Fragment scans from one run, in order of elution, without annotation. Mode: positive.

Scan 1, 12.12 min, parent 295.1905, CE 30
# m/z  Relative intensity
108.569  1.000
127.839  0.907
53.751  0.874

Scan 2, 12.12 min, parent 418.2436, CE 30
# m/z  Relative intensity
88.112  1.000
352.755  0.775
332.682  0.738
108.118  0.703

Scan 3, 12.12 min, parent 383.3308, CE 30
# m/z  Relative intensity
383.332  1.000
61.004  0.281
261.266  0.269
254.753  0.248

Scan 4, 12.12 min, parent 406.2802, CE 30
# m/z  Relative intensity
209.363  1.000
77.560  0.962
83.227  0.951
180.235  0.933
205.785  0.910
98.944  0.874
51.090  0.841
56.285  0.836

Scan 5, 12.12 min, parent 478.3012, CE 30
# m/z  Relative intensity
88.112  1.000
125.833  0.336
116.916  0.329
136.045  0.314

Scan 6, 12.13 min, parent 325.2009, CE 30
# m/z  Relative intensity
69.880  1.000
72.835  0.959
55.164  0.929
96.760  0.886
53.999  0.813

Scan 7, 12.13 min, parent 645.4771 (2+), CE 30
# m/z  Relative intensity
645.477  1.000
340.320  0.923
284.183  0.340
270.625  0.320
249.811  0.305
164.192  0.284

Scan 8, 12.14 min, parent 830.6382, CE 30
# m/z  Relative intensity
184.073  1.000
772.584  0.066

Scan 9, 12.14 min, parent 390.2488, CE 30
# m/z  Relative intensity
149.023  1.000
167.034  0.139
88.112  0.109
306.248  0.106
65.075  0.102
204.877  0.100
144.005  0.096

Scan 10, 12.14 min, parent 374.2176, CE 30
# m/z  Relative intensity
88.112  1.000
67.954  0.529
292.060  0.487
158.863  0.465

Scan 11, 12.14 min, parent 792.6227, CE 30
# m/z  Relative intensity
184.073  1.000
651.529  0.087
734.571  0.073
389.836  0.052
200.086  0.048
127.940  0.047
518.932  0.045
397.720  0.043

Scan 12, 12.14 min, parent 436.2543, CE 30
# m/z  Relative intensity
149.023  1.000
337.471  0.272
255.905  0.256
94.689  0.240
389.859  0.226
136.373  0.208

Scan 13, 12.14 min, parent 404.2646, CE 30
# m/z  Relative intensity
215.370  1.000
110.755  0.993
269.534  0.964
50.376  0.932
77.457  0.918
131.863  0.915
94.042  0.911
50.634  0.880
73.687  0.854
143.854  0.839

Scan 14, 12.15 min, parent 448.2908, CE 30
# m/z  Relative intensity
88.112  1.000
123.080  0.300
141.598  0.271
335.615  0.266
146.746  0.263
70.025  0.259
101.321  0.256

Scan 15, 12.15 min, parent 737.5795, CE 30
# m/z  Relative intensity
184.073  1.000
185.076  0.335
186.077  0.197
86.096  0.052
597.469  0.042

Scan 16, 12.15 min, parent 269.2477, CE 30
# m/z  Relative intensity
56.119  1.000
79.389  0.859

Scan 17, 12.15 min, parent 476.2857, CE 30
# m/z  Relative intensity
405.476  1.000
202.190  0.987
352.867  0.906
204.088  0.812

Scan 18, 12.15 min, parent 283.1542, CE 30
# m/z  Relative intensity
98.560  1.000
53.580  0.955
110.619  0.942
265.707  0.891
51.676  0.855
121.244  0.851
117.842  0.803
71.420  0.796
263.481  0.791

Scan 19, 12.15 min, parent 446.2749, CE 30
# m/z  Relative intensity
88.112  1.000
130.963  0.375
443.463  0.368
53.981  0.351

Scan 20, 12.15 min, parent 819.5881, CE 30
# m/z  Relative intensity
184.073  1.000
146.982  0.832
636.505  0.542
603.536  0.302
365.961  0.276
760.497  0.262

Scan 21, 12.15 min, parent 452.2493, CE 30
# m/z  Relative intensity
53.251  1.000
261.510  0.890
55.584  0.880
133.086  0.760

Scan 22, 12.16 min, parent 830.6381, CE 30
# m/z  Relative intensity
184.073  1.000
649.515  0.508
146.982  0.424
627.537  0.118
773.515  0.104
185.077  0.082

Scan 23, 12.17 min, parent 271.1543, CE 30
# m/z  Relative intensity
94.070  1.000
69.053  0.809
105.092  0.783
122.228  0.775
174.329  0.742
59.695  0.662

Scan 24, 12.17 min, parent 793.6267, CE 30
# m/z  Relative intensity
146.982  1.000
611.502  0.964
735.495  0.468
589.517  0.420
184.073  0.409
86.096  0.257
652.538  0.068
185.077  0.063
109.101  0.048

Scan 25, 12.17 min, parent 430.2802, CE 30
# m/z  Relative intensity
88.112  1.000
169.087  0.493
113.788  0.458
53.820  0.454
194.444  0.412

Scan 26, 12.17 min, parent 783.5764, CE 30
# m/z  Relative intensity
184.073  1.000

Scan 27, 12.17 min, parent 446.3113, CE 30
# m/z  Relative intensity
88.112  1.000
100.871  0.418
281.892  0.418
89.045  0.401
54.032  0.318

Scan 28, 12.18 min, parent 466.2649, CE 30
# m/z  Relative intensity
97.065  1.000
52.633  0.988
102.205  0.939
83.986  0.843

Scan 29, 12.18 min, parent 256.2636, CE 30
# m/z  Relative intensity
256.263  1.000
94.782  0.255
73.148  0.217
55.521  0.208
147.698  0.203
102.080  0.194
67.855  0.179
95.569  0.161

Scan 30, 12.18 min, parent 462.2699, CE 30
# m/z  Relative intensity
99.043  1.000
102.128  0.874
449.370  0.709
143.070  0.636
88.112  0.623

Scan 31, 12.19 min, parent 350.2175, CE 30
# m/z  Relative intensity
175.927  1.000
72.969  0.961
301.716  0.904
93.108  0.871

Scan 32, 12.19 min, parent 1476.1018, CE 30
# m/z  Relative intensity
184.073  1.000
192.170  0.049
924.520  0.049
170.714  0.048

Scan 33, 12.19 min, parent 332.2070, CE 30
# m/z  Relative intensity
88.112  1.000
113.061  0.734
72.097  0.712
119.882  0.616
76.048  0.590
62.972  0.580
170.953  0.574

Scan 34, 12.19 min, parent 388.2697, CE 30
# m/z  Relative intensity
88.112  1.000
102.128  0.308
123.080  0.293
129.950  0.235

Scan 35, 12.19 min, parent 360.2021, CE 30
# m/z  Relative intensity
88.112  1.000
92.462  0.667
65.602  0.599
330.139  0.583
123.953  0.569

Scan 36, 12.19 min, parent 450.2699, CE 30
# m/z  Relative intensity
88.112  1.000
105.930  0.355
67.629  0.349
129.647  0.342
86.458  0.336
293.525  0.335
62.729  0.325
254.635  0.325
65.200  0.320

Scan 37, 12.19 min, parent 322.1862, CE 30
# m/z  Relative intensity
219.320  1.000
86.208  0.969
94.906  0.928
65.528  0.919
106.795  0.871
97.846  0.802
117.469  0.801

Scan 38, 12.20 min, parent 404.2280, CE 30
# m/z  Relative intensity
88.112  1.000
86.850  0.311
244.344  0.308
78.558  0.297
53.459  0.268
52.464  0.265
190.120  0.265
120.237  0.255

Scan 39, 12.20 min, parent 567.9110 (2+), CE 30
# m/z  Relative intensity
368.353  1.000
467.859  0.942
468.361  0.766
123.117  0.640
485.286  0.434
567.914  0.377
685.389  0.308
367.310  0.240
404.777  0.201
570.245  0.198
125.965  0.188
606.528  0.173

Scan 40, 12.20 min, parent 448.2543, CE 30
# m/z  Relative intensity
88.112  1.000
59.323  0.253
296.892  0.245
331.265  0.221
113.324  0.206

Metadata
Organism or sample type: Caenorhabditis elegans
Mass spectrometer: Thermo Orbitrap ID-X Tribrid
This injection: medium: NGM plates with OP50, 51 mM NaCl; genotype: osm-8(dr170) ptr-23(dr180) double mutant; method: positive mode lipidomics, C18; time: day 1 adult; material: whole worms (day 1 adults); chromatography: Reversed phase; Thermo Accucore Vanquish C18+ UHPLC (100 x 2.1mm, 1.5um)
Project: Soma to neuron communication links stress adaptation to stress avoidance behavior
